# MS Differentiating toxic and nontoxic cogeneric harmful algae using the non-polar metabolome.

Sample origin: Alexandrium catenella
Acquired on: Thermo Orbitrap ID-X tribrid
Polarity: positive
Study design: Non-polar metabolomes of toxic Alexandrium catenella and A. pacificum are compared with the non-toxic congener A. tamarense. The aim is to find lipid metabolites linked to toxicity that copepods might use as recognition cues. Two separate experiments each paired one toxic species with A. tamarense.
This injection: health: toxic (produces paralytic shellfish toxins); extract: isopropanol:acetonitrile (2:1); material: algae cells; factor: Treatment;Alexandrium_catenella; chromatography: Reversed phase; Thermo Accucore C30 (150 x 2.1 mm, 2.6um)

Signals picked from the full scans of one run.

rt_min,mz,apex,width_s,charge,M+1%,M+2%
6.85,930.776,7.6e5,3,-,-,-
6.85,1104.880,7.3e5,3,1,94,-
6.85,834.682,6.9e5,2,1,51,-
6.85,1031.731,6.7e5,6,1,63,-
6.85,944.791,5.7e5,3,1,79,-
6.86,1176.901,2.6e6,3,1,69,41
6.86,954.755,2.2e6,3,-,-,-
6.86,910.749,1.6e6,4,1,70,-
6.86,889.632,1.4e6,2,1,51,-
6.86,860.698,1.2e6,3,1,44,-
6.86,838.713,1.1e6,3,1,44,-
6.86,796.703,8.5e5,4,1,72,-
6.86,896.677,7.4e5,4,-,-,-
6.86,913.712,7.1e5,2,-,-,-
6.86,890.687,6.8e5,8,1,74,-
6.86,956.761,6.7e5,2,-,-,-
6.86,1214.974,6.4e5,4,1,51,-
6.86,1537.188,5.7e5,2,-,-,-
6.86,904.760,5.3e5,8,-,-,-
6.86,905.764,5.0e5,7,-,-,-
6.86,770.687,3.8e5,2,-,-,-
6.86,819.822,3.7e5,4,-,-,-
6.87,828.672,1.8e6,4,1,60,-
6.87,870.661,1.2e6,5,-,-,-
6.87,1196.833,7.7e5,5,-,-,-
6.87,1084.854,5.0e5,6,-,-,-
6.87,918.776,4.9e5,2,-,-,-
6.87,955.622,4.0e5,3,-,-,-
6.88,922.692,1.4e6,4,1,47,30
6.88,1146.818,1.3e6,3,1,77,26
6.88,1852.353,1.1e6,3,1,74,-
6.88,960.765,8.9e5,4,-,-,-
6.88,991.758,8.1e5,4,-,-,-
6.88,898.750,7.1e5,4,1,60,-
6.88,963.708,5.1e5,4,-,-,-
6.88,1613.099,4.9e5,2,1,91,-
6.88,1178.865,4.5e5,3,-,-,-
6.89,1749.303,3.2e6,3,1,118,65
6.89,888.708,2.8e6,3,1,69,-
6.89,851.716,1.3e6,3,-,-,-
6.89,946.692,1.1e6,4,1,85,-
6.89,874.692,9.6e5,4,1,88,-
6.89,816.672,7.3e5,4,-,-,-
6.89,853.575,7.1e5,4,-,-,-
6.89,881.684,5.6e5,3,1,72,-
6.90,994.771,3.8e6,8,-,-,-
6.90,826.714,3.1e6,3,1,45,13
6.90,876.729,3.0e6,3,1,53,-
6.90,842.687,2.6e6,3,1,50,14
6.90,1652.212,2.0e6,3,1,118,101
6.90,820.646,1.4e6,3,1,82,-
6.90,1754.258,1.4e6,3,1,103,45
6.90,850.713,1.4e6,4,-,-,-
6.90,173.448,1.3e6,8,-,-,-
6.90,996.779,8.2e5,3,-,-,-
6.90,541.425,7.4e5,4,-,-,-
6.90,1097.806,6.7e5,3,-,-,-
6.90,868.703,5.9e5,4,1,59,-
6.90,831.669,5.5e5,4,-,-,-
6.90,1023.805,4.5e5,2,-,-,-
6.91,928.739,1.9e6,3,1,50,-
6.91,1065.852,1.7e6,3,-,-,-
6.91,1011.784,1.4e6,8,-,-,-
6.91,978.812,1.3e6,4,1,77,-
6.91,890.745,1.2e6,3,1,50,-
6.91,873.671,1.2e6,3,1,45,-
6.91,912.765,1.1e6,3,1,61,-
6.91,926.781,8.8e5,2,1,64,-
6.91,955.721,8.8e5,5,-,-,-
6.91,808.645,8.0e5,4,-,-,-
6.91,933.738,7.9e5,8,-,-,-
6.91,905.588,6.7e5,4,-,-,-
6.91,1673.272,6.1e5,3,1,104,-
6.91,953.764,6.0e5,4,-,-,-
6.91,1002.812,5.7e5,6,-,-,-
6.91,929.760,5.4e5,9,-,-,-
6.91,961.769,5.1e5,6,1,80,-
6.91,886.750,4.2e5,7,-,-,-
6.92,1166.865,2.3e6,3,1,55,24
6.92,1172.906,1.2e6,3,-,-,-
6.92,770.630,9.4e5,3,1,37,-
6.92,942.754,9.2e5,4,1,74,-
6.92,954.718,8.8e5,4,-,-,-
6.92,913.690,7.5e5,4,1,83,-
6.92,914.745,7.4e5,4,-,-,-
6.92,1371.032,6.5e5,3,1,85,48
6.92,990.724,5.6e5,8,-,-,-
6.92,989.721,5.4e5,6,-,-,-
6.92,960.823,4.4e5,4,1,88,-
6.92,1203.920,4.4e5,8,-,-,-
6.93,338.342,9.9e5,6,-,-,-
6.93,458.420,6.8e5,6,-,-,-
6.93,863.616,6.8e5,5,1,69,-
6.93,493.408,5.8e5,4,-,-,-
6.93,928.652,5.1e5,3,-,-,-
6.93,818.687,3.5e5,4,-,-,-
6.94,371.316,1.5e6,17,-,-,-
6.94,1010.781,1.5e6,10,-,-,-
6.94,279.159,7.2e5,10,-,-,-
6.94,436.342,4.9e5,4,-,-,-
